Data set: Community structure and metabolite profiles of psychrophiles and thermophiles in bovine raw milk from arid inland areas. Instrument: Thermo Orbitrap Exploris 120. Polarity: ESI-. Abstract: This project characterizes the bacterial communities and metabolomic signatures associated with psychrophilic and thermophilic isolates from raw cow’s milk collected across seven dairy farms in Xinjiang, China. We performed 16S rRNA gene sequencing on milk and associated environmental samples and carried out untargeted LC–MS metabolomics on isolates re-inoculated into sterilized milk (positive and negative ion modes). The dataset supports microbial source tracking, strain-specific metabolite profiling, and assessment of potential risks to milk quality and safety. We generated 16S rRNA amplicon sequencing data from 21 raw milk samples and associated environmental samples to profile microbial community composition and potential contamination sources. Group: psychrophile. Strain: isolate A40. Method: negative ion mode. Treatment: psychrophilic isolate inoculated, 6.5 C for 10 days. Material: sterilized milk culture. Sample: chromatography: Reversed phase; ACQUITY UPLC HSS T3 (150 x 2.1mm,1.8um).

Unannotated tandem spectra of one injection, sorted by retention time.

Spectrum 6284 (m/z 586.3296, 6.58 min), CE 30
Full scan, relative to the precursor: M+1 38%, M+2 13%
{"peaks": [[61.9887, 1.000], [88.0473, 0.073], [121.8610, 0.057], [165.0459, 0.056], [220.9859, 0.065], [419.0525, 0.561], [461.1017, 0.266], [513.2049, 0.079], [550.1845, 0.098], [551.1805, 0.082]]}

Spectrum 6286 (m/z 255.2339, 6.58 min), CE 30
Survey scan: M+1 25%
{"peaks": [[255.2054, 0.022], [255.2339, 1.000], [255.3036, 0.007]]}

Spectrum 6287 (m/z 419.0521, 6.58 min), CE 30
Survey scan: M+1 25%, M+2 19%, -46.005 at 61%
{"peaks": [[88.1021, 0.132], [163.9590, 0.143], [286.9548, 0.251], [299.0363, 0.158], [419.0529, 1.000]]}

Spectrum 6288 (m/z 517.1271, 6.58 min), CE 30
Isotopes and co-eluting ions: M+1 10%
{"peaks": [[347.0122, 0.525], [383.1197, 0.829], [384.1236, 1.000], [385.1220, 0.807], [470.2242, 0.465], [479.5135, 0.393]]}

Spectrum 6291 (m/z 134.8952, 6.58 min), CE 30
{"peaks": [[134.0477, 0.006], [134.8688, 0.023], [134.8952, 1.000], [134.9168, 0.007], [134.9223, 0.007], [134.9395, 0.006]]}

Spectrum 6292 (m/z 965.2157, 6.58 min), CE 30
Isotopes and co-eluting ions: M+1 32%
{"peaks": [[116.9294, 0.093], [459.0695, 0.087], [479.0702, 0.130], [499.0770, 0.243], [519.0823, 0.339], [539.0886, 0.402], [559.0977, 0.543], [560.1030, 0.111], [579.1027, 0.829], [599.1092, 0.961], [600.1153, 0.104], [619.1164, 1.000], [620.1275, 0.071], [639.1201, 0.924], [640.1253, 0.147], [659.1287, 0.729], [660.1349, 0.140], [679.1326, 0.670], [680.1415, 0.086], [699.1422, 0.625], [719.1488, 0.407], [739.1551, 0.434], [740.1595, 0.115], [759.1671, 0.158]]}

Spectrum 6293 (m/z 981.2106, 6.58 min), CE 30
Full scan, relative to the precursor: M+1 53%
{"peaks": [[255.2346, 1.000], [277.2189, 0.454], [491.0535, 0.130], [593.6027, 0.150], [616.1133, 0.183], [675.1248, 0.124], [695.1300, 0.148], [828.4508, 0.115]]}

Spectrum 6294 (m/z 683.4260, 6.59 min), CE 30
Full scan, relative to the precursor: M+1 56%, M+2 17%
{"peaks": [[505.3226, 1.000], [506.3237, 0.151]]}

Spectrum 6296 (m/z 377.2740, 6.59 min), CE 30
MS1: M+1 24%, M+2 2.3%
{"peaks": [[115.8600, 0.805], [205.2554, 0.883], [274.9361, 1.000], [326.2694, 0.880], [355.7302, 0.821]]}

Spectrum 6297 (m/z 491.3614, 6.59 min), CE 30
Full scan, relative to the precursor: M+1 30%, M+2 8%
{"peaks": [[433.2651, 1.000], [434.2667, 0.131]]}

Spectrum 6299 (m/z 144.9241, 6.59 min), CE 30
{"peaks": [[44.6309, 0.056], [51.2953, 0.061], [100.9341, 1.000]]}

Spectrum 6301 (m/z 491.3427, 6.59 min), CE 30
{"peaks": [[433.2649, 1.000], [434.2668, 0.129]]}
